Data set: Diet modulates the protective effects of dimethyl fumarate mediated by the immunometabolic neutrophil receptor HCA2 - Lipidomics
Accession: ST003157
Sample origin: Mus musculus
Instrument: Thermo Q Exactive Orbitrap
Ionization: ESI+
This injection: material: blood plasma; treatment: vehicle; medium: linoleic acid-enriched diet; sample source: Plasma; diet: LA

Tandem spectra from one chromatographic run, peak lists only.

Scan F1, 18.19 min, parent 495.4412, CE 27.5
57.070 0.721; 71.086 0.821; 83.086 0.490
85.102 0.638; 91.949 1.000; 95.086 0.938
97.101 0.491; 109.101 0.696; 123.118 0.578
495.441 0.906

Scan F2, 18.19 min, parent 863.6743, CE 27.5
67.053 0.207; 91.947 0.321; 91.953 0.875
470.841 0.229; 523.193 0.193; 863.683 1.000

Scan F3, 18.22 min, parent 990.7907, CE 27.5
91.951 0.096; 192.191 0.048; 193.868 0.050
279.267 0.070; 282.280 1.000; 583.818 0.057

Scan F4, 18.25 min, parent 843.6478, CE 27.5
90.882 0.031; 91.951 0.105; 95.086 0.051
184.074 1.000; 191.824 0.040; 336.212 0.039
493.430 0.060; 539.406 0.055; 589.428 0.051
843.650 0.305

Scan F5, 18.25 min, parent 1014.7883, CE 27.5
91.949 0.173; 145.093 0.082; 148.004 0.093
184.074 0.390; 282.280 1.000; 310.311 0.700
313.227 0.104; 927.126 0.107

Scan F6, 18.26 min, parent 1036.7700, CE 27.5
91.949 1.000; 91.955 0.565; 389.967 0.291
425.863 0.312; 459.250 0.339; 778.670 0.324

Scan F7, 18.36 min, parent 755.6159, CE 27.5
72.027 0.223; 91.949 0.477; 91.955 0.427
175.150 0.233; 194.964 0.236; 254.869 0.269
336.926 0.238; 385.346 0.251; 467.408 0.234
755.606 1.000

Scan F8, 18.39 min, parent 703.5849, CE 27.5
63.967 0.246; 91.948 0.491; 91.954 1.000
184.074 0.448; 703.582 0.679

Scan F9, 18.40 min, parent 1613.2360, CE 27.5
139.677 0.042; 218.131 0.059; 360.902 0.055
589.024 0.066; 626.489 0.063; 817.614 1.000
818.614 0.749; 1095.252 0.071; 1282.180 0.081
1500.894 0.078

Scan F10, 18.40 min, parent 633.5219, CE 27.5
91.951 0.308; 160.101 0.074; 173.043 0.080
265.178 1.000; 333.265 0.085; 358.244 0.085
445.426 0.095; 633.522 0.260

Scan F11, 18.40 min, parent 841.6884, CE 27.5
71.089 0.503; 85.905 0.505; 87.025 0.472
91.953 0.809; 131.881 0.484; 333.031 0.592
448.986 0.647; 715.597 0.636; 841.685 1.000

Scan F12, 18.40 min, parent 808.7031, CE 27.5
91.952 0.548; 93.972 0.145; 95.086 0.164
123.116 0.218; 146.983 0.189; 175.170 0.137
184.074 1.000; 521.454 0.251; 608.381 0.163

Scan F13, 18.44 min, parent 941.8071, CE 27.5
76.010 0.041; 86.096 0.053; 91.953 0.186
109.993 0.041; 184.074 1.000; 742.268 0.048
858.150 0.047; 881.888 0.045; 911.601 0.048

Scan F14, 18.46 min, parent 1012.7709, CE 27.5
78.990 0.238; 91.948 0.663; 91.954 0.533
120.967 1.000; 184.074 0.233; 355.966 0.261
402.240 0.631; 716.914 0.284; 731.502 0.453

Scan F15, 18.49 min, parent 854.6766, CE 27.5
60.056 0.180; 91.952 1.000; 169.906 0.187
520.177 0.180

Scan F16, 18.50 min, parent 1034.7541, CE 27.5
91.951 0.093; 99.869 0.076; 115.881 0.070
371.440 0.093; 601.914 0.092; 923.470 0.091
1011.511 0.102; 1034.757 1.000

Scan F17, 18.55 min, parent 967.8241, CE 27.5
86.097 0.053; 91.952 0.060; 184.074 1.000
264.271 0.024; 282.280 0.029; 371.767 0.022
447.991 0.023

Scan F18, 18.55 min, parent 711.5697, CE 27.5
57.070 0.221; 83.081 0.228; 91.950 0.926
112.896 0.246; 122.874 0.249; 230.191 0.246
325.215 0.602; 343.224 0.677; 711.568 1.000

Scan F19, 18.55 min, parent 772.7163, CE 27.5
84.107 0.118; 87.926 0.127; 91.953 0.511
115.086 0.141; 184.075 0.203; 544.512 0.178
753.673 0.151; 772.717 1.000

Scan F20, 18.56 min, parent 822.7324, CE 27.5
91.953 0.740; 258.182 0.204; 375.826 0.209
506.504 0.222; 542.492 0.349; 552.118 0.199
579.511 0.251; 711.267 0.228; 822.741 1.000

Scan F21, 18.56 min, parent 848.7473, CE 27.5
91.952 0.356; 104.014 0.205; 109.053 0.190
184.075 0.198; 194.814 0.222; 254.187 0.243
547.596 0.257; 564.479 0.241; 597.142 0.254
848.748 1.000

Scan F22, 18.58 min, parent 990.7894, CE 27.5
90.977 0.105; 91.949 0.124; 91.955 0.075
158.965 0.119; 226.952 0.120; 231.827 0.038
282.249 0.052; 282.280 1.000; 310.311 0.118
419.302 0.041

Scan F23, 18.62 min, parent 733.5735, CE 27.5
91.953 1.000; 103.028 0.306; 110.032 0.328
164.085 0.282; 170.092 0.279; 184.074 0.704
355.315 0.298; 422.273 0.332; 462.433 0.278

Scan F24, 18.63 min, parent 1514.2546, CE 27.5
134.971 0.831; 303.493 0.850; 342.878 0.877
372.594 0.868; 516.138 0.896; 589.300 0.815
793.628 1.000; 1018.590 0.895

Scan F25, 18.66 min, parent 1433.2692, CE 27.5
109.102 0.141; 123.117 0.050; 183.175 0.252
211.206 0.040; 265.252 0.060; 439.379 0.842
467.411 0.369; 493.426 0.066; 495.442 0.530
521.458 1.000

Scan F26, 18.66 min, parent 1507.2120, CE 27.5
439.381 0.090; 461.362 0.169; 467.406 0.073
543.438 0.140; 717.604 0.701; 718.606 0.627
743.619 1.000; 744.621 0.981; 1030.623 0.079
1152.851 0.070

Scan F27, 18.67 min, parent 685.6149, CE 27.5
82.970 0.231; 91.095 0.204; 91.953 1.000
95.975 0.211; 109.102 0.250; 255.085 0.245
467.417 0.300; 468.411 0.562

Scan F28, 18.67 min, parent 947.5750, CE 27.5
90.977 1.000; 91.951 0.512; 145.893 0.107
158.965 0.760; 174.948 0.115; 195.009 0.105
226.952 0.222; 589.405 0.112; 723.161 0.122
878.215 0.124

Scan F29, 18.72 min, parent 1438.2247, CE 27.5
439.379 0.115; 461.362 0.158; 517.426 0.082
521.457 0.123; 543.441 0.152; 544.443 0.091
717.603 0.490; 718.606 0.442; 743.618 1.000
744.621 0.939

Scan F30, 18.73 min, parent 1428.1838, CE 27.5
124.166 0.795; 336.966 0.980; 428.175 0.966
838.948 1.000

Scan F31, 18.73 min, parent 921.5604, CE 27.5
90.977 1.000; 91.950 0.206; 93.974 0.097
158.964 0.802; 226.952 0.271

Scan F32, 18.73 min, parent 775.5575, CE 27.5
68.880 0.074; 80.948 1.000; 91.950 0.179
120.033 0.074; 223.238 0.095; 717.596 0.306

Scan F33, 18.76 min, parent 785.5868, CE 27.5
90.977 0.117; 91.950 0.129; 183.175 0.068
184.074 0.346; 439.379 0.089; 461.358 0.126
489.390 0.090; 495.443 0.138; 517.421 0.156
717.602 1.000

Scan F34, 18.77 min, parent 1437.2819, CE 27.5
439.380 0.175; 440.382 0.133; 461.360 0.111
467.407 0.073; 496.441 0.075; 521.460 0.105
522.459 0.108; 523.463 0.118; 717.603 0.522
743.620 1.000

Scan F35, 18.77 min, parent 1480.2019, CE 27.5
102.015 0.108; 109.031 0.111; 145.175 0.102
242.834 0.111; 495.448 0.120; 717.602 1.000

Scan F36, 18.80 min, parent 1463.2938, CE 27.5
135.145 0.105; 467.410 0.143; 717.598 0.184
743.613 0.437; 769.635 1.000; 779.748 0.131
830.032 0.143

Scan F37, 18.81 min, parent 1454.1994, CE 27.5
429.321 0.798; 474.354 0.800; 828.106 0.868
1249.889 1.000; 1316.580 0.984

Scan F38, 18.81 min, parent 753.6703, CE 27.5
87.091 0.414; 91.951 0.958; 117.992 0.512
143.894 0.439; 184.074 1.000

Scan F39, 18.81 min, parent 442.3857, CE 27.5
71.086 0.530; 80.064 0.487; 82.999 0.503
91.953 1.000; 95.086 0.546; 151.071 0.476
176.044 0.588; 277.961 0.454

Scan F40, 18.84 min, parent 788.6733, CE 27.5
86.096 0.036; 91.949 0.049; 91.955 0.032
184.074 1.000; 185.078 0.026

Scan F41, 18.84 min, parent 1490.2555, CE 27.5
467.411 0.075; 489.391 0.072; 519.442 0.058
541.423 0.099; 547.470 0.060; 569.456 0.063
717.599 0.059; 743.618 0.521; 769.634 1.000
795.650 0.288

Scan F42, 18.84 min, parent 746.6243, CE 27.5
91.953 1.000; 184.073 0.189; 260.955 0.131
385.325 0.129; 385.981 0.149; 523.458 0.175
562.820 0.149; 642.989 0.142; 690.325 0.162
746.626 0.844

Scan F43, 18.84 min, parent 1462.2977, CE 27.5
193.238 0.631; 270.196 0.621; 394.114 0.663
468.413 1.000

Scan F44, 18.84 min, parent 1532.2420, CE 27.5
255.894 1.000; 351.683 0.912; 1047.366 0.983

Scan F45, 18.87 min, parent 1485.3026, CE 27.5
104.963 0.516; 183.175 0.719; 345.768 0.563
382.722 0.613; 439.378 0.799; 467.410 1.000
519.440 0.977; 547.475 0.751; 898.083 0.677

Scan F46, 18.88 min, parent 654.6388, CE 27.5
62.074 0.645; 91.950 0.947; 91.954 0.868
159.911 1.000; 196.107 0.857; 302.969 0.818
359.372 0.874

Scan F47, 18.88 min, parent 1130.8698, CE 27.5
82.088 0.060; 91.948 0.134; 91.954 0.220
184.074 1.000; 355.028 0.064; 389.338 0.064
607.257 0.065; 746.989 0.064; 749.648 0.070
1120.071 0.068

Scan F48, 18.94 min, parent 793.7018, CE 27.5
88.925 0.251; 91.948 0.254; 91.953 1.000
95.086 0.383; 335.885 0.255; 361.930 0.258
455.107 0.273; 470.062 0.339; 522.331 0.279
557.114 0.298

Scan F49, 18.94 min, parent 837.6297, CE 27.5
83.045 0.254; 91.951 1.000; 98.863 0.302
164.868 0.291; 184.074 0.409; 405.933 0.312
406.866 0.330; 769.632 0.678; 784.792 0.370
790.993 0.373

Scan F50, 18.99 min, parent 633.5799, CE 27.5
54.993 0.066; 91.949 0.125; 91.954 0.099
95.112 0.060; 265.180 0.085; 265.223 0.062
411.379 0.064; 451.457 0.072; 524.635 0.074
633.577 1.000

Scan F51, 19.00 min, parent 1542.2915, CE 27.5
187.251 0.319; 346.646 0.303; 390.038 0.328
451.603 0.320; 769.620 0.487; 795.642 1.000
916.011 0.347; 1176.487 0.381; 1342.498 0.338

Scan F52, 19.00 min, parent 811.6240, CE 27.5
90.941 0.101; 91.954 0.339; 172.852 0.106
184.074 1.000; 245.852 0.125; 258.952 0.140
316.093 0.150; 323.347 0.145; 420.815 0.109
664.557 0.128

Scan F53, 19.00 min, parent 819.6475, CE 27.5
91.953 0.734; 95.086 0.354; 137.971 0.333
179.230 0.328; 226.202 0.328; 522.447 0.401
819.638 1.000

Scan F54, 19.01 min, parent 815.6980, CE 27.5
91.954 0.168; 154.866 0.066; 184.074 1.000
249.831 0.060

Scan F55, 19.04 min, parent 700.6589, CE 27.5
64.781 0.087; 69.466 0.078; 83.783 0.074
89.788 0.078; 91.951 0.519; 175.300 0.105
269.643 0.093; 361.877 0.097; 700.663 1.000

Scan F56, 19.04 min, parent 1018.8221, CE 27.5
91.949 0.168; 91.954 0.137; 132.842 0.085
178.196 0.117; 282.280 1.000; 310.312 0.314
474.923 0.098; 685.838 0.116

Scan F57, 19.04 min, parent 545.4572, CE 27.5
56.062 0.385; 69.070 0.417; 91.949 1.000
91.954 0.546; 93.070 0.423; 99.973 0.429
218.869 0.436; 498.912 0.521; 504.812 0.525

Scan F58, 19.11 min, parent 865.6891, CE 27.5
82.043 0.096; 83.966 0.102; 91.953 0.447
196.247 0.130; 196.930 0.131; 264.258 0.148
437.503 0.132; 627.156 0.120; 754.424 0.129
865.691 1.000

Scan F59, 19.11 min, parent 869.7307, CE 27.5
91.948 0.823; 91.955 1.000; 95.086 0.726
98.925 0.430; 109.101 0.473; 117.144 0.385
148.971 0.346; 183.176 0.381; 239.957 0.415
280.743 0.415

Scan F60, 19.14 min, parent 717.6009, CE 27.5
71.086 0.099; 91.950 0.173; 439.382 0.087
461.360 0.140; 467.408 0.177; 489.394 0.174
495.442 0.178; 517.422 0.177; 554.584 0.085
717.604 1.000

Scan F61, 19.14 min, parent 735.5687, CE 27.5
91.950 0.168; 150.192 0.039; 181.921 0.040
310.236 0.042; 367.182 0.081; 367.225 1.000
390.845 0.038; 534.974 0.051; 588.053 0.044
735.569 0.413

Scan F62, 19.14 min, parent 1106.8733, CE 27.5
81.050 0.038; 91.949 0.136; 173.086 0.037
184.074 1.000; 531.230 0.040; 652.936 0.045
667.459 0.055

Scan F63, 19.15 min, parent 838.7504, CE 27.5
83.086 0.542; 91.948 0.875; 91.954 1.000
184.073 0.474; 226.929 0.494; 226.950 0.808
521.455 0.852; 577.521 0.513; 715.009 0.477
769.668 0.518

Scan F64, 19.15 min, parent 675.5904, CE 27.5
61.030 0.125; 78.081 0.144; 85.101 0.159
91.953 0.421; 112.923 0.184; 223.747 0.151
255.169 0.157; 675.592 1.000

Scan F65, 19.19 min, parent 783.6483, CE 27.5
63.045 0.103; 89.034 0.110; 91.951 0.528
135.117 0.109; 184.074 0.665; 306.782 0.122
783.648 1.000

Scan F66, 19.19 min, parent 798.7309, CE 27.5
56.971 0.080; 91.950 0.312; 268.962 0.102
296.314 0.093; 332.258 0.094; 424.480 0.116
542.493 0.298; 634.677 0.122; 653.617 0.099
798.742 1.000

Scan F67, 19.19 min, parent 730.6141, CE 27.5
81.987 0.289; 91.954 1.000; 184.074 0.566
718.069 0.336

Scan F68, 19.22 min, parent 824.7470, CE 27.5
91.952 0.486; 181.828 0.137; 198.772 0.114
214.254 0.130; 542.491 0.196; 561.171 0.142
824.755 1.000

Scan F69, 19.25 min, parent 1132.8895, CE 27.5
86.097 0.081; 91.948 0.121; 91.954 0.177
184.074 1.000; 550.533 0.067; 626.913 0.079
817.566 0.074; 836.101 0.063; 850.360 0.065
885.247 0.064

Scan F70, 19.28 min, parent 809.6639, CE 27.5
91.951 0.888; 151.177 0.187; 184.075 0.384
505.148 0.189; 575.658 0.239; 809.660 1.000

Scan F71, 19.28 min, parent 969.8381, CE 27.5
86.097 0.039; 91.951 0.214; 125.002 0.040
184.074 1.000; 282.279 0.070; 641.897 0.054
922.731 0.048

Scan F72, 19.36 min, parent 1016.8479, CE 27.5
91.952 0.372; 184.073 0.082; 218.869 0.074
548.931 0.085; 768.409 0.086; 827.068 0.078
1016.849 1.000

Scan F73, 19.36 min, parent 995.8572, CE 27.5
86.097 0.100; 91.951 0.123; 154.137 0.062
184.074 1.000; 282.280 0.063; 297.959 0.062
388.748 0.058; 438.034 0.061; 505.166 0.066
715.939 0.063

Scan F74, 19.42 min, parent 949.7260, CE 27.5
81.070 0.172; 91.950 0.552; 91.956 0.197
209.906 0.148; 263.221 0.184; 392.926 0.141
453.374 0.167; 645.486 0.250; 669.488 0.176
949.719 1.000

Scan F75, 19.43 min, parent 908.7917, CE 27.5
71.086 0.668; 81.070 0.620; 83.086 0.618
91.949 0.889; 91.954 0.794; 95.086 0.635
109.101 0.662; 155.144 0.499; 183.176 1.000
439.378 0.603

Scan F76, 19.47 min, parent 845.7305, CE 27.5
91.951 1.000; 91.956 0.304; 95.086 0.479
110.096 0.296; 204.184 0.264; 386.874 0.285
454.352 0.286; 718.765 0.314

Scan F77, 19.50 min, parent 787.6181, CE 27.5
91.953 0.219; 131.904 0.063; 184.074 1.000
185.078 0.113; 334.656 0.052; 746.632 0.189

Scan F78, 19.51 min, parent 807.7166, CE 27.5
59.061 1.000; 68.951 0.223; 91.948 0.483
91.954 0.879; 125.870 0.285; 184.073 0.634
278.252 0.284; 336.942 0.308; 658.676 0.390

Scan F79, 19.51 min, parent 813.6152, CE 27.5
90.977 0.058; 91.952 0.256; 184.074 0.469
467.411 0.100; 489.393 0.118; 495.441 0.139
517.422 0.119; 523.472 0.093; 545.453 0.093
745.635 1.000

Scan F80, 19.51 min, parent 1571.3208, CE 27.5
364.730 0.463; 477.020 0.460; 479.364 0.454
504.088 0.601; 561.037 0.514; 574.155 0.500
821.670 1.000; 822.683 0.791; 872.475 0.520
1047.170 0.541

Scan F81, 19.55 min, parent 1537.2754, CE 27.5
210.642 0.113; 231.085 0.116; 291.956 0.123
552.375 0.104; 725.271 0.110; 745.634 0.978
746.637 1.000; 914.488 0.113; 1003.586 0.106
1398.148 0.114

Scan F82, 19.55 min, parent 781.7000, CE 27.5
59.061 1.000; 91.952 0.955; 101.918 0.240
120.885 0.241; 296.853 0.262; 658.719 0.244

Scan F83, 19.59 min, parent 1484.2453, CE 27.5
202.890 0.921; 385.335 0.897; 464.855 0.926
944.426 1.000

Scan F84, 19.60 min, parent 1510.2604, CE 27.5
126.117 0.896; 148.182 0.900; 160.153 0.883
161.576 1.000; 203.384 0.825; 310.206 0.898

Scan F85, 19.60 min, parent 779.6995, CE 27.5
83.939 0.179; 91.951 1.000; 207.847 0.167
223.078 0.207; 284.005 0.176; 512.937 0.175
523.531 0.327; 528.682 0.196; 587.945 0.194
758.325 0.175

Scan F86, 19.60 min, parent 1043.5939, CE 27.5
90.977 0.515; 91.954 0.599; 158.965 0.898
184.075 0.266; 226.951 1.000; 418.823 0.223
523.690 0.261; 654.164 0.311; 918.407 0.243
990.501 0.243

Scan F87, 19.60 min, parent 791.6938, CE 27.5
57.070 0.351; 81.070 0.424; 91.949 1.000
95.086 0.602; 109.101 0.480; 184.075 0.424
495.440 0.381; 519.443 0.484; 521.454 0.400
575.506 0.416

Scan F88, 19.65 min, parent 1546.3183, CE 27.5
541.426 0.174; 543.439 0.112; 745.635 0.214
746.636 0.163; 771.650 0.468; 772.652 0.367
797.665 0.750; 798.668 0.725; 823.681 0.992
824.684 1.000

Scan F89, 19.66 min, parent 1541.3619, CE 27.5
109.101 0.256; 467.410 0.522; 495.442 0.652
519.443 0.926; 521.458 1.000; 523.475 0.294
547.473 0.495; 549.490 0.307; 575.503 0.452
601.519 0.386

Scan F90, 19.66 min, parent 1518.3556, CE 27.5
468.414 0.858; 495.437 0.898; 496.446 1.000
497.446 0.643; 521.451 0.677; 522.459 0.529
523.469 0.478; 524.475 0.477; 525.483 0.466
576.505 0.536

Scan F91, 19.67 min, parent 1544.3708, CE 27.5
467.409 0.625; 496.447 0.875; 519.441 0.695
520.447 1.000; 521.455 0.772; 522.464 0.854
523.470 0.931; 549.479 0.530; 575.503 0.518
920.093 0.494

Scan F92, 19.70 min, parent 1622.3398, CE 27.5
199.055 0.272; 207.695 0.350; 213.564 0.283
251.888 0.288; 257.086 0.288; 273.411 0.341
746.790 0.401; 847.681 0.658; 873.698 1.000
899.713 0.810

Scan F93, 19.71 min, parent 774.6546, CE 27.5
91.948 0.386; 91.954 1.000; 208.069 0.166
774.659 0.998

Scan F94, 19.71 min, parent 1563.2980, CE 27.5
197.274 0.562; 248.576 0.745; 306.797 0.777
564.810 0.774; 665.753 0.875; 762.725 1.000
777.149 0.895

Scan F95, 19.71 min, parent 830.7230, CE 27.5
78.046 0.138; 80.948 0.158; 91.951 1.000
95.085 0.173; 184.074 0.208; 313.023 0.142
319.384 0.145; 330.029 0.154; 361.130 0.134
487.888 0.127

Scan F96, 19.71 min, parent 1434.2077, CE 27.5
136.900 0.364; 294.924 0.447; 343.224 0.595
643.849 0.459; 709.030 0.424; 711.565 1.000
860.664 0.476; 1205.703 0.477; 1378.495 0.498
1428.636 0.507

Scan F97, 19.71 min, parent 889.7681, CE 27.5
91.952 1.000; 128.102 0.255; 201.143 0.231
368.160 0.289; 677.099 0.334; 884.986 0.295

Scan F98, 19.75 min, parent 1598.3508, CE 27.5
517.419 0.081; 519.443 0.120; 521.457 0.082
541.425 0.180; 543.439 0.103; 797.664 0.750
798.668 0.521; 823.681 1.000; 824.684 0.911
850.702 0.116

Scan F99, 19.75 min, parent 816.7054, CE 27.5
60.042 0.104; 91.948 0.193; 91.954 0.383
145.940 0.122; 184.074 1.000; 341.113 0.148
493.424 0.170; 529.089 0.143; 549.384 0.119
549.485 0.187

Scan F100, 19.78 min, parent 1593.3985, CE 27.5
121.205 0.401; 133.396 0.319; 163.256 0.499
246.283 0.445; 264.468 0.492; 582.906 0.735
746.339 0.751; 1446.042 1.000

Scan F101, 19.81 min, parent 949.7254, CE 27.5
91.949 0.506; 91.955 0.484; 399.124 0.286
435.703 0.317; 449.297 0.356; 632.568 0.290
899.768 0.332; 910.307 0.352; 918.324 0.302
949.717 1.000

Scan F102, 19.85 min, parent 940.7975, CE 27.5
81.070 0.267; 91.953 1.000; 95.086 0.215
339.288 0.498; 381.299 0.303

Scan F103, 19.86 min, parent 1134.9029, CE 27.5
79.999 0.029; 86.097 0.052; 91.954 0.139
125.001 0.037; 184.074 1.000; 796.579 0.044

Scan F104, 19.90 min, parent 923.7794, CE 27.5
81.070 0.632; 91.952 1.000; 95.086 0.602
97.101 0.537; 135.118 0.621; 149.134 0.603
176.805 0.508; 184.005 0.527; 432.971 0.491
576.503 0.563

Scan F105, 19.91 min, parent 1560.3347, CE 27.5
143.284 0.243; 285.747 0.327; 304.961 0.323
335.609 0.393; 470.642 0.386; 534.652 0.339
650.097 0.371; 785.667 0.412; 797.661 0.561
823.684 1.000

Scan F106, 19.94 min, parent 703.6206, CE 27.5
57.070 0.089; 71.086 0.107; 85.102 0.080
91.948 0.048; 91.953 0.091; 181.051 0.051
384.393 0.035; 481.464 0.055; 514.164 0.034
703.624 1.000

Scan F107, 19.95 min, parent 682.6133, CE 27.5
91.953 1.000; 194.992 0.488; 205.164 0.510
315.922 0.478; 381.390 0.535

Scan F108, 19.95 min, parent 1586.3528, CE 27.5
211.290 0.329; 211.683 0.345; 262.295 0.310
356.468 0.333; 409.080 0.389; 478.063 0.380
585.586 0.367; 823.684 0.824; 849.696 0.730
850.702 1.000

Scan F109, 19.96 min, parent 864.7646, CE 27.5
91.951 1.000; 91.956 0.235; 142.816 0.206
281.039 0.231; 296.861 0.211; 330.954 0.222
444.679 0.247; 549.487 0.410; 577.520 0.886
692.125 0.251

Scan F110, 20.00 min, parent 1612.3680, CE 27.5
495.611 0.525; 497.485 0.489; 557.462 0.606
572.865 0.542; 633.946 0.564; 721.660 0.493
755.600 0.533; 849.748 0.508; 850.708 0.696
876.729 1.000

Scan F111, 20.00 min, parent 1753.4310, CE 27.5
131.443 0.235; 156.898 0.347; 477.114 0.475
612.002 0.454; 862.710 0.542; 925.730 1.000
951.734 0.594; 1156.431 0.564

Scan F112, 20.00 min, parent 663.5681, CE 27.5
88.098 0.084; 91.949 0.498; 91.955 0.243
295.226 0.281; 422.724 0.095; 439.206 0.280
495.267 1.000; 551.329 0.356; 663.561 0.192

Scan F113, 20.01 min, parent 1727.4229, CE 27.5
129.692 0.233; 131.902 0.221; 156.464 0.232
171.510 0.267; 263.669 0.322; 292.128 0.354
719.455 0.406; 875.716 1.000; 1505.887 0.505
1520.493 0.441

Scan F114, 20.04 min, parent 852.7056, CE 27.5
82.088 0.155; 91.951 0.786; 94.005 0.146
226.953 0.245; 245.834 0.181; 268.290 0.163
323.274 0.179; 743.868 0.208; 802.237 0.184
852.699 1.000

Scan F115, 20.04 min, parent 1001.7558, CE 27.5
91.950 1.000; 113.130 0.228; 520.503 0.284
706.642 0.356; 1001.747 0.521

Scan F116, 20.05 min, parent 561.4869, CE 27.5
91.952 1.000; 95.086 0.598; 121.101 0.297
245.929 0.334; 561.491 0.429

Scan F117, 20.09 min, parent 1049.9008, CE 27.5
86.097 0.077; 91.950 0.095; 184.074 1.000
264.270 0.117; 265.274 0.042; 310.310 0.032
492.345 0.026; 530.515 0.030; 622.550 0.029
862.263 0.030

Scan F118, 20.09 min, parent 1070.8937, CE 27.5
89.039 0.070; 91.952 0.335; 184.075 0.132
289.915 0.072; 357.433 0.069; 703.797 0.079
1070.897 1.000
